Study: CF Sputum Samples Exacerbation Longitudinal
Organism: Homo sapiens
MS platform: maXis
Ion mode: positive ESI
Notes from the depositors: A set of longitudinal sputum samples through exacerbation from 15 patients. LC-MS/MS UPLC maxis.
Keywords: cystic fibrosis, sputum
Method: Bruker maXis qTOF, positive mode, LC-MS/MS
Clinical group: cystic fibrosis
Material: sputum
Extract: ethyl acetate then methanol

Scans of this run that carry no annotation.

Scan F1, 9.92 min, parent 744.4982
strong (>30%): 184.0755 226.9522 270.9796 336.9303 744.4990
medium (5-30%): 146.9812 158.9738 164.0135 200.9594 404.9184 606.5615 705.4815 741.5958 742.5687

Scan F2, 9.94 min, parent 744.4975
strong (>30%): 184.0753 200.9554 265.9675 336.9294 744.5003
medium (5-30%): 226.9564 270.9755 362.9377 404.9174 604.5294 605.5209 606.5616 705.4810 741.5678

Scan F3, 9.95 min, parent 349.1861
strong (>30%): 349.1870
medium (5-30%): 124.1116 126.0502 174.1339 175.0437 235.0159 256.2680 264.2753 278.1245 319.1863 331.1398 345.1075 347.2255

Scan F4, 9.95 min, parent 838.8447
strong (>30%): 158.9618 226.9538 294.9396 362.9336 430.9193
medium (5-30%): 146.9860 167.9911 227.9579 466.5606 498.8985 549.4948 736.8443 768.5803 770.5179

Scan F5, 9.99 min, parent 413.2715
strong (>30%): 116.0501 150.1300 171.0071 189.0225 197.1134 208.9371 222.9110 281.1764 301.1516 339.1441 369.2167
medium (5-30%): 240.9225 343.1287 343.2061

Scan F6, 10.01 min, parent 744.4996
strong (>30%): 164.0079 184.0749 200.9537 705.4952 744.5009
medium (5-30%): 158.9613 202.0306 226.9599 265.9741 270.9811 336.9339 362.9301 605.5576 742.5438

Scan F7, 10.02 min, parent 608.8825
strong (>30%): 135.0053 200.9546 265.9624 270.9805 282.3168
medium (5-30%): 109.1016 201.9581 226.9537 360.8895 362.9190 473.2258 526.2748 539.6121 606.4664

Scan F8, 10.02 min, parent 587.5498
strong (>30%): 587.5558
medium (5-30%): 135.0028 153.0553 226.9546 247.0496 251.0855 328.1227 349.2942 373.1737 381.3026 451.3784 584.4612 584.6940 585.3090

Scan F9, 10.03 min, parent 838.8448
strong (>30%): 153.0652 226.9539 362.9280 430.9136 498.9030 566.8915 634.8893 636.8829 769.6019 770.8625 771.5206 836.5250 836.5340 837.0336

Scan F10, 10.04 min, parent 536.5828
strong (>30%): 536.5815
medium (5-30%): 129.9889 135.0075 137.0617 197.9777 200.9515 222.9794 230.9423 240.9256 264.2792 364.3001 430.8400 496.6534 505.2323

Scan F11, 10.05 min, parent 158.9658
strong (>30%): 106.0693 121.0905 145.0770 146.0863

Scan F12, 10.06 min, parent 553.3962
strong (>30%): 313.1821 550.6359 551.6300 553.3935
medium (5-30%): 122.0978 129.9876 191.0748 217.1164 226.9584 258.1384 311.3172 336.9231 533.3477 551.3403

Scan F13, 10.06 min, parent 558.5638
strong (>30%): 158.9638 200.9582 216.9230 226.9559 240.9256 515.3701 556.3571 558.5666
medium (5-30%): 140.9615 245.0734 270.9853 308.9144 330.8877 489.4635

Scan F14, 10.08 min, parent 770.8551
strong (>30%): 184.0753 226.9538
medium (5-30%): 120.9757 200.9571 227.9597 362.9342 430.9214 431.9197 498.9106 627.5554 628.5336 709.5112 710.5250 729.4865

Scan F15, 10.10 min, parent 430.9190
strong (>30%): 158.9658 163.1182 165.0923 226.9543
medium (5-30%): 90.9820 149.0951 177.0937 179.1080 188.1207 189.1320 205.1274 207.1058 303.2308 429.3188

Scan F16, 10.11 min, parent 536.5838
strong (>30%): 536.5817
medium (5-30%): 97.1051 129.9885 158.9669 197.9749 222.0887 226.9614 264.2757 280.3160 284.2919 308.9130 338.9096 352.9413 506.4632

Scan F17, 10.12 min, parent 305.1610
strong (>30%): 212.2386 305.1576
medium (5-30%): 213.2405 248.1237 264.1782

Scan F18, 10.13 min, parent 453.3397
strong (>30%): 187.0372 221.1140 234.0436 353.2255 362.8922 408.3754 410.3726 411.3206
medium (5-30%): 188.0415 191.1463 254.9031 322.8698 385.3392 413.2683

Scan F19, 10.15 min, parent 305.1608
strong (>30%): 212.2361 305.1607
medium (5-30%): 91.0542 92.0577 161.1568 260.2466 265.0523 272.1660 290.1877 291.1989

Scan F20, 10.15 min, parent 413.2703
strong (>30%): 140.9638 150.1286 162.9505 189.0156 222.9140 411.3367
medium (5-30%): 301.1412 392.2812

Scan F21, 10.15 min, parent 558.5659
strong (>30%): 100.0771 158.9618 200.9627 216.9288 240.9240 284.1342 301.1205 308.9071 310.9030 330.8906 336.2184 357.1450 398.8835 558.5588

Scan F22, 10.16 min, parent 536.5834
strong (>30%): 129.9866 536.5898
medium (5-30%): 123.0430 134.9982 198.9562 264.2636 265.9774 286.3189 287.0906 309.9247 331.2050 348.2275 349.1268 453.3509

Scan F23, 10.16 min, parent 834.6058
strong (>30%): 90.9782 150.1312 158.9651 226.9544 362.9271 430.9146 561.5322 651.5523 770.5104 834.5972
medium (5-30%): 294.9385 466.2296 493.1336 498.9155

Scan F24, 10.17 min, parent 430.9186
strong (>30%): 158.9664 226.9561
medium (5-30%): 160.9699 176.9764 191.1078 203.1013 210.0951 213.0100 227.9488 294.9466 295.1175 300.8753 311.2961 429.3286

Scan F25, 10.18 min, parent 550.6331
strong (>30%): 550.6320
medium (5-30%): 134.9982 208.0721 211.0423 247.0996 262.9085 277.1330 282.3240 289.9572 291.1615 415.0463 418.2230 531.4557 548.3337

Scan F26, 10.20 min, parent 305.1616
strong (>30%): 305.1595
medium (5-30%): 212.2334 262.1411 274.1494 275.1587 287.1749
weak (<5%): 135.0977

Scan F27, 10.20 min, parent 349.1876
strong (>30%): 109.0891 349.1870
medium (5-30%): 249.1121 262.2506 264.2720 303.2031 322.1443 347.1624 347.2292

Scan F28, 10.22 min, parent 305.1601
strong (>30%): 212.2382 213.2424 303.1719 305.1621
weak (<5%): 84.0190 167.0278

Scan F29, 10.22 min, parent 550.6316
strong (>30%): 550.6337
medium (5-30%): 142.9390 150.1272 200.9599 204.9348 216.9321 242.9470 270.2879 282.3155 284.2952 301.9326 390.8471 481.2589 496.3208

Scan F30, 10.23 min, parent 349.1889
strong (>30%): 349.1893
medium (5-30%): 144.9326 307.1595 347.1995
weak (<5%): 213.0332

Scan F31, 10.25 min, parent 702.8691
strong (>30%): 184.0763 226.9540
medium (5-30%): 123.1172 185.0802 227.9528 280.2679 294.9435 337.2762 338.2793 339.2882 362.9286 364.2603 365.2690 430.9167

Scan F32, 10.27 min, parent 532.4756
strong (>30%): 226.9589 532.4695
medium (5-30%): 200.9542 207.1287 264.2656 270.9755 313.8823 359.2241 388.8790 430.3445 438.2119 482.3873 496.8264 514.4713

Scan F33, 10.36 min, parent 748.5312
strong (>30%): 120.9707 145.9960 164.0128 184.0750 226.9548 270.9857 705.4895 707.4938 748.5316
medium (5-30%): 156.0938 387.2945 605.5645 607.5339 745.5982

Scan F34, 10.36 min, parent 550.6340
strong (>30%): 550.6335
medium (5-30%): 129.9885 133.9850 135.0028 150.1711 296.2947 330.8972 369.3544 400.2918 438.2577 473.4769 530.6027 548.2405 548.4642

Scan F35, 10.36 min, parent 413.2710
strong (>30%): 135.1046 140.9614 150.1297 151.1311 156.9852 172.1201 197.0854 213.1088 218.0676 262.9021 273.0696 300.8823 320.2717 411.2156

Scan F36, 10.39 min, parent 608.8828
strong (>30%): 200.9545 226.9542
medium (5-30%): 101.0590 129.9881 135.0031 158.9648 163.1182 270.9836 271.0082 282.3191 283.3242 310.3067 336.9366 520.5879

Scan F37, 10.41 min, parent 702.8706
strong (>30%): 184.0759 226.9536 337.2760 362.9275
medium (5-30%): 126.1351 185.0799 227.9609 228.9565 279.2662 294.9472 338.2829 339.2952 364.2659 559.5159

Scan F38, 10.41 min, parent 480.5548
strong (>30%): 480.5541
medium (5-30%): 129.9885 230.9280 256.3043 340.2849 441.2991
weak (<5%): 133.9850 135.0051 158.9703 240.2681 298.8701 351.2272 443.1877 461.2497

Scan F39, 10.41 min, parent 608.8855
strong (>30%): 200.9553 226.9564 336.9317
medium (5-30%): 129.9930 150.1321 198.9815 201.9550 227.9609 234.8969 282.3190 357.1450 410.2476 422.8592 606.3978

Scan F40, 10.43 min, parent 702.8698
strong (>30%): 184.0755 226.9532 337.2780
medium (5-30%): 158.9675 263.2448 279.2725 294.9414 338.2831 339.2892 340.2855 362.9305 430.9072 559.5014 666.4480

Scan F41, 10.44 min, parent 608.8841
strong (>30%): 158.9650 200.9543 226.9555 336.9275
medium (5-30%): 135.0028 197.9833 246.8994 265.9674 282.3154 353.1993 365.1439 458.7953 539.8201 549.4760

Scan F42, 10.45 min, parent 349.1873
strong (>30%): 349.1848
medium (5-30%): 104.1046 107.0492 123.0938 129.9907 263.2539 287.1546 347.1550

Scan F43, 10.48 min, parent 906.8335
strong (>30%): 226.9541 362.9271 430.9185 498.9086 566.9271
medium (5-30%): 216.9277 270.9788 326.0662 431.9337 432.9121 674.8126 684.8428 703.4840 838.5543

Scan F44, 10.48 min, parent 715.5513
strong (>30%): 184.0738 226.9528 398.8777 647.5597 648.5684 649.5712 713.5406
medium (5-30%): 150.1296 216.0737 265.9603 270.9806 312.0374 489.9259 713.6356

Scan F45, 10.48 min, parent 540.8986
strong (>30%): 135.0056 200.9548 226.9520
medium (5-30%): 90.9782 137.0640 200.9833 231.9354 233.0946 265.8175 265.9668 335.1646 343.0144 417.0435 537.6259

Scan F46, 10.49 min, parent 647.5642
strong (>30%): 647.5613
medium (5-30%): 158.9688 226.9503 239.9768 243.9482 283.1052 308.9095 330.8936 394.9305 417.3850 477.9043 628.7766 637.3943 645.4881

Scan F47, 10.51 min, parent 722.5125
strong (>30%): 146.9836 164.0129 226.9543 337.2774 585.5318 679.4799 685.4390 722.5115
medium (5-30%): 121.1036 145.9960 184.0798 231.0996 305.2908 540.4855

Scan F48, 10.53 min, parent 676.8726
strong (>30%): 158.9679 200.9533 268.9500 336.9310
medium (5-30%): 129.9913 135.0075 197.9833 270.9820 307.3200 337.9370 413.2845 567.3606 604.5125 674.4921

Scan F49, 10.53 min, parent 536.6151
strong (>30%): 536.6199
medium (5-30%): 123.0430 129.9891 135.0075 171.9870 197.9785 200.9486 226.9482 265.9670 270.3174 282.2820 299.9199 381.1859 467.8855

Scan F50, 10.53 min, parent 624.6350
strong (>30%): 226.9514 283.3229 340.3603 622.0344 624.6315
medium (5-30%): 200.9573 216.9238 270.9755 280.9428 311.2900 366.9131 555.8717 621.4241 623.0302

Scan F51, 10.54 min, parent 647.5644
strong (>30%): 647.5627
medium (5-30%): 150.1272 193.0302 226.9597 239.1250 239.9703 242.9285 308.9003 319.2254 350.1278 374.8402 514.3224 644.9988 645.4972

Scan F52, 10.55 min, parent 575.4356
strong (>30%): 463.3074 575.4352
medium (5-30%): 157.0899 226.9532 243.9407 301.2172 321.1734 351.1787 371.1692 426.2382 464.3122 572.5273 573.4271 573.5049

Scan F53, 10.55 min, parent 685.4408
strong (>30%): 158.9653 210.0518 216.9200 297.2375 336.9523 341.2548 351.2272 416.9175 448.1790 683.4358 683.5292 685.4375
medium (5-30%): 207.0657 408.9990

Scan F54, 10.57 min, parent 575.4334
strong (>30%): 463.3087 575.4322
medium (5-30%): 121.1014 123.0452 158.9665 167.0972 195.0928 209.0809 266.2850 414.3654 429.3665 521.8237 572.4373 573.3950

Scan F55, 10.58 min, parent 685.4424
strong (>30%): 121.0686 129.9885 158.9663 162.1360 226.9528 270.9770 297.0043 366.9044 371.2846 434.9102 504.3559 685.4380
medium (5-30%): 140.9544 547.5790

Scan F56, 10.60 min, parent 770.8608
strong (>30%): 184.0746 226.9547 362.9319
medium (5-30%): 95.0801 151.0895 158.9658 283.2626 294.9467 430.9181 498.9015 571.2211 729.4725 729.5101 768.5986

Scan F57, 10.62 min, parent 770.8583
strong (>30%): 226.9554 362.9298 430.9189
medium (5-30%): 184.0764 227.9909 270.3272 294.9384 451.8986 530.4835 601.5362 616.8121 752.3975 767.5748 768.6011

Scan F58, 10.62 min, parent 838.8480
strong (>30%): 226.9539 362.9309 430.9140 498.9115
medium (5-30%): 216.9248 337.9467 404.9240 431.9312 479.3062 619.3008 770.6469 835.6095 836.4233 836.6155

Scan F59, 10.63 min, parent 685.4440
strong (>30%): 685.4399
medium (5-30%): 132.9871 226.9470 227.1353 243.9469 293.1413 307.1595 455.8926 474.9374 627.5645 639.5063 683.4409 683.4870 683.5586

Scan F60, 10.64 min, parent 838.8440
strong (>30%): 226.9556 362.9295 430.9184
medium (5-30%): 264.0974 430.9664 433.9272 498.9023 498.9401 566.9271 567.8990 705.1466 706.8123 770.5079 777.5698

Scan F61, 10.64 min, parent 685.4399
strong (>30%): 135.0075 196.1060 211.1002 260.9598 336.1017 339.2981 680.4906 683.5275 685.4431
medium (5-30%): 151.0699 230.9370 250.1529 297.2375 335.2302

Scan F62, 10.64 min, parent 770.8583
strong (>30%): 226.9538 362.9252
medium (5-30%): 158.9628 184.0766 265.9636 294.9415 363.9318 430.9141 447.9179 453.2237 565.3004 582.3191 585.5220 600.5408

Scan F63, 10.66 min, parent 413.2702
strong (>30%): 150.1303
medium (5-30%): 123.0430 132.9848 140.9662 163.0699 171.0123 191.1050 209.0809 300.8892 301.1454 343.1397 344.1432 400.1803 411.4659

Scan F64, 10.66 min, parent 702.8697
strong (>30%): 226.9535
medium (5-30%): 129.9907 158.9666 184.0744 228.9620 294.9422 337.2154 337.2822 338.2766 339.2940 362.9308 430.9243 438.2869 683.5154

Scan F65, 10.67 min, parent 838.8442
strong (>30%): 226.9537 362.9314 430.9204 770.4949
medium (5-30%): 135.0075 273.2670 285.1112 294.9444 371.1581 498.9075 499.9097 566.8510 651.5201 834.5958

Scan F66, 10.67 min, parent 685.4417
strong (>30%): 226.9488 685.4424
medium (5-30%): 90.9820 119.0840 150.1345 218.9177 235.9198 273.6949 277.1927 278.1179 362.9567 537.3906 646.4957 683.5765

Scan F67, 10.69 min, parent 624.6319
strong (>30%): 216.9239 226.9539 311.2967 340.3627 442.9029 622.0344 624.6309
medium (5-30%): 200.9552 217.0900 218.9236 263.2216 268.9416 310.8959 376.8940

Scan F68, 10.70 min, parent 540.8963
strong (>30%): 135.0028 200.9561
medium (5-30%): 129.9850 132.9871 135.0537 158.9694 198.9730 254.1157 265.9603 270.9968 282.3226 316.1040 538.6149 539.3586

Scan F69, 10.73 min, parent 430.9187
strong (>30%): 158.9654
medium (5-30%): 90.9784 165.0926 173.8582 189.1457 217.1193 221.0814 226.9581 243.0711 262.0540 288.2112 346.2175 373.8737 429.3161

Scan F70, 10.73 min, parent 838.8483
strong (>30%): 226.9539 362.9288 430.9148 498.9121
medium (5-30%): 158.9602 290.1572 431.9368 499.9186 634.8645 640.8306 647.5634 648.8357 770.5126 836.6105

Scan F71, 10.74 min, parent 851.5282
strong (>30%): 226.9536
medium (5-30%): 90.9763 150.1276 158.9676 312.1535 362.9301 418.1131 485.2721 512.9647 647.5428 648.5853 715.8782 746.2578 782.6157

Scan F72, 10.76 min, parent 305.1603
strong (>30%): 212.2341 214.2462 305.1637
medium (5-30%): 91.0581 92.0539 213.2366 261.1528 262.2796 275.1388 291.1954 303.1476

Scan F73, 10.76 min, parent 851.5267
strong (>30%): 158.9649 226.9539
medium (5-30%): 176.9764 265.9655 270.9820 379.9319 448.9504 502.7749 577.9427 603.8618 647.5590 648.5488 692.8297 785.6415

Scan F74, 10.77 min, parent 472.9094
strong (>30%): 129.9899 135.0040 158.9638 173.0771 197.9833 200.9548 204.0582 225.0973 226.9515 230.9211 470.2950 471.3244 471.3594
medium (5-30%): 470.3252

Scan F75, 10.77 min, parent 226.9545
strong (>30%): 139.0564 153.0726 158.0968 169.0892 170.0870 182.0867 183.0956 184.1997 185.1192 193.0993 212.0989
weak (<5%): 114.1137

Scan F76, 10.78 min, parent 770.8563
strong (>30%): 226.9556 362.9298
medium (5-30%): 150.1296 158.9673 164.0142 184.0749 233.1341 242.9656 294.9398 363.0401 430.9230 432.8748 647.5575 729.4940

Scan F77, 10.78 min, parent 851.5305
strong (>30%): 158.9663 226.9531 647.5464
medium (5-30%): 197.9805 200.9627 310.9205 375.9430 443.9370 511.9130 534.8516 575.5386 624.8254 648.5677 830.9070

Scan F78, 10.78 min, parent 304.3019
strong (>30%): 91.0561 168.0814 212.2404 233.1280 247.1340 276.1598 289.1681 304.2991
medium (5-30%): 134.0518

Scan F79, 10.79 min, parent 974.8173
strong (>30%): 226.9560 354.2173 430.9172 498.9038 566.9025 603.5587 647.5650 738.8336
medium (5-30%): 281.1597 677.7885 704.8190 715.5055 774.5081 886.4770

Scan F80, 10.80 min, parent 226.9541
strong (>30%): 90.9744 107.0575 167.0741 185.1273 195.0956 197.1134 210.1194 211.1117 212.1018 223.1309

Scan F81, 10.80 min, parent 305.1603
strong (>30%): 91.0561 144.9926 172.1123 212.2354 213.2354 264.1265 275.1190 290.1792 291.1852 305.1578

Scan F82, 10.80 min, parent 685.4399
strong (>30%): 150.1272 158.9683 179.1035 218.1058 226.9508 286.0428 413.3452 414.3452 422.8797 574.7988 682.4128 683.5414 683.6345 685.4445

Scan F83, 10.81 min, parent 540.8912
strong (>30%): 135.0034 200.9551
medium (5-30%): 129.9862 158.9663 160.9750 226.9520 265.9751 310.0018 323.1488 363.2487 383.1779 471.3919 537.6352 538.3506

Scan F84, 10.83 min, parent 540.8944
strong (>30%): 129.9857 135.0068 136.0129 158.9744 200.9554 235.1104 365.1895 488.8429 538.5930
medium (5-30%): 202.9964 270.9856 273.1815 327.1177 538.6268

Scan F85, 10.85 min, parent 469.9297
strong (>30%): 129.9888 158.9680 200.9543 218.9737 245.0703 281.1430 330.8900 429.3170 467.5265
medium (5-30%): 197.9777 201.0079 329.1726 395.1995 467.5565

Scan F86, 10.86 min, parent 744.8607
strong (>30%): 184.0741 226.9557 265.9649 270.9797 336.9308
medium (5-30%): 158.9713 200.9579 201.9599 268.9644 472.9151 474.9618 541.8982 559.5016 563.9006

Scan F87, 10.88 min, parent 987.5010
strong (>30%): 226.9537
medium (5-30%): 158.9645 226.9883 227.9599 239.1588 270.9722 294.9387 362.9268 516.9525 634.8996 647.5822 718.8312 736.9631 809.6525

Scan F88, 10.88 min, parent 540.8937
strong (>30%): 200.9542 226.9510 265.9636 538.5995
medium (5-30%): 108.0833 111.0833 135.0005 239.9628 264.1232 282.3166 301.1585 385.1869 398.8835 488.8385

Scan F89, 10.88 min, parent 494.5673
strong (>30%): 494.5729
medium (5-30%): 125.0222 142.9366 158.9638 209.1126 226.9562 241.9213 242.9222 243.2946 255.2972 270.3170 289.1647 349.2495 381.2792

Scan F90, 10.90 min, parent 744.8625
strong (>30%): 158.9649 184.0744 200.9578 218.9724 226.9541 265.9714 270.9761 336.9296 338.9645 406.9563 493.8189 605.4963 647.5790 705.4805

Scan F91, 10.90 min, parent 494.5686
strong (>30%): 494.5691
medium (5-30%): 135.0075 137.0547 147.0053 172.1149 225.0645 254.2489 272.9578 293.1378 330.8936 348.9037 355.0419 381.3019 492.3120
